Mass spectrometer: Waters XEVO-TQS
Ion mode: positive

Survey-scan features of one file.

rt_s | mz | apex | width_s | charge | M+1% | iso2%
932 | 161.497 | 1.7e6 | 38 | - | - | -
932 | 123.798 | 1.4e6 | 28 | - | - | -
936 | 486.131 | 7.8e6 | 19 | - | - | -
936 | 486.323 | 7.4e6 | 19 | - | - | -
936 | 486.003 | 7.3e6 | 19 | - | - | -
936 | 485.939 | 5.7e6 | 19 | - | - | -
936 | 337.703 | 5.4e6 | 47 | - | - | -
936 | 515.253 | 5.1e6 | 19 | - | - | -
936 | 514.805 | 4.1e6 | 19 | - | - | -
936 | 515.445 | 3.9e6 | 16 | - | - | -
936 | 161.753 | 3.3e6 | 51 | - | - | -
936 | 337.639 | 3.3e6 | 19 | - | - | -
936 | 486.707 | 3.1e6 | 16 | - | - | -
936 | 338.663 | 3.0e6 | 47 | - | - | -
936 | 367.977 | 2.9e6 | 25 | - | - | -
936 | 487.027 | 2.8e6 | 13 | - | - | -
936 | 487.539 | 2.7e6 | 19 | - | - | -
936 | 269.666 | 2.6e6 | 47 | - | - | -
936 | 486.835 | 2.4e6 | 16 | - | - | -
936 | 313.893 | 2.2e6 | 63 | - | - | -
936 | 267.489 | 2.1e6 | 57 | - | - | -
936 | 368.297 | 2.0e6 | 16 | - | - | -
936 | 368.169 | 1.9e6 | 47 | - | - | -
936 | 368.554 | 1.7e6 | 51 | - | - | -
936 | 139.927 | 1.6e6 | 41 | - | - | -
936 | 311.781 | 1.5e6 | 32 | - | - | -
939 | 514.357 | 9.4e6 | 22 | - | - | -
939 | 513.973 | 9.2e6 | 22 | - | - | -
939 | 513.909 | 7.2e6 | 19 | - | - | -
939 | 513.845 | 5.7e6 | 22 | - | - | -
939 | 514.677 | 5.2e6 | 16 | - | - | -
939 | 515.125 | 5.0e6 | 19 | - | - | -
939 | 515.381 | 4.8e6 | 19 | - | - | -
939 | 515.509 | 4.7e6 | 16 | - | - | -
939 | 515.317 | 4.7e6 | 22 | - | - | -
939 | 515.061 | 4.1e6 | 19 | - | - | -
939 | 513.781 | 4.1e6 | 16 | - | - | -
939 | 514.997 | 3.4e6 | 19 | - | - | -
939 | 368.105 | 3.3e6 | 16 | - | - | -
939 | 515.637 | 2.9e6 | 19 | - | - | -
939 | 368.425 | 2.7e6 | 41 | - | - | -
939 | 314.021 | 2.5e6 | 57 | - | - | -
939 | 368.490 | 2.5e6 | 35 | - | - | -
939 | 313.829 | 2.5e6 | 54 | - | - | -
939 | 313.765 | 1.8e6 | 54 | - | - | -
939 | 368.041 | 1.7e6 | 41 | - | - | -
942 | 514.933 | 4.2e6 | 19 | - | - | -
942 | 514.869 | 4.0e6 | 19 | - | - | -
942 | 515.189 | 3.6e6 | 25 | - | - | -
942 | 515.573 | 2.9e6 | 19 | - | - | -
942 | 368.233 | 2.5e6 | 47 | - | - | -
942 | 515.701 | 2.4e6 | 16 | - | - | -
942 | 269.410 | 1.7e6 | 47 | - | - | -
942 | 313.509 | 1.6e6 | 28 | - | - | -
945 | 269.730 | 3.6e6 | 76 | - | - | -
948 | 178.010 | 4.9e6 | 9 | - | - | -
948 | 178.202 | 3.2e6 | 13 | - | - | -
948 | 178.458 | 2.0e6 | 35 | - | - | -
948 | 124.246 | 1.9e6 | 41 | - | - | -
948 | 313.637 | 1.9e6 | 41 | - | - | -
951 | 368.362 | 2.6e6 | 28 | - | - | -
951 | 178.138 | 2.4e6 | 28 | - | - | -
951 | 270.178 | 1.9e6 | 41 | - | - | -
951 | 162.073 | 1.7e6 | 47 | - | - | -
954 | 570.298 | 1.9e6 | 19 | - | - | -
958 | 267.553 | 2.5e6 | 57 | - | - | -
958 | 269.538 | 2.3e6 | 66 | - | - | -
958 | 123.862 | 2.1e6 | 51 | - | - | -
958 | 356.841 | 1.5e6 | 25 | - | - | -
958 | 269.346 | 1.1e6 | 16 | - | - | -
961 | 768.202 | 1.5e6 | 25 | - | - | -
964 | 269.986 | 2.8e6 | 89 | - | - | -
964 | 161.561 | 2.2e6 | 66 | - | - | -
964 | 267.425 | 2.0e6 | 35 | - | - | -
964 | 223.006 | 1.1e6 | 16 | - | - | -
967 | 820.174 | 1.8e6 | 16 | - | - | -
967 | 794.252 | 1.4e6 | 22 | - | - | -
970 | 267.745 | 3.2e6 | 66 | - | - | -
970 | 794.380 | 2.2e6 | 22 | - | - | -
970 | 550.776 | 2.0e6 | 22 | - | - | -
973 | 794.188 | 2.1e6 | 13 | - | - | -
977 | 808.205 | 2.5e6 | 22 | - | - | -
980 | 179.034 | 6.8e6 | 44 | - | - | -
980 | 178.842 | 6.6e6 | 22 | - | - | -
980 | 179.098 | 6.5e6 | 44 | - | - | -
980 | 178.970 | 6.3e6 | 57 | - | - | -
980 | 178.778 | 5.9e6 | 28 | - | - | -
980 | 178.906 | 5.8e6 | 85 | - | - | -
980 | 178.714 | 5.4e6 | 76 | - | - | -
980 | 550.392 | 3.9e6 | 22 | - | - | -
980 | 550.136 | 3.7e6 | 51 | - | - | -
980 | 822.158 | 3.7e6 | 19 | - | - | -
980 | 550.520 | 3.2e6 | 47 | - | - | -
980 | 796.364 | 3.1e6 | 25 | - | - | -
980 | 550.456 | 3.0e6 | 28 | - | - | -
980 | 796.172 | 2.6e6 | 13 | - | - | -
983 | 179.162 | 6.1e6 | 35 | - | - | -
983 | 810.189 | 5.3e6 | 28 | - | - | -
983 | 178.650 | 5.0e6 | 57 | - | - | -
983 | 822.222 | 4.9e6 | 13 | - | - | -
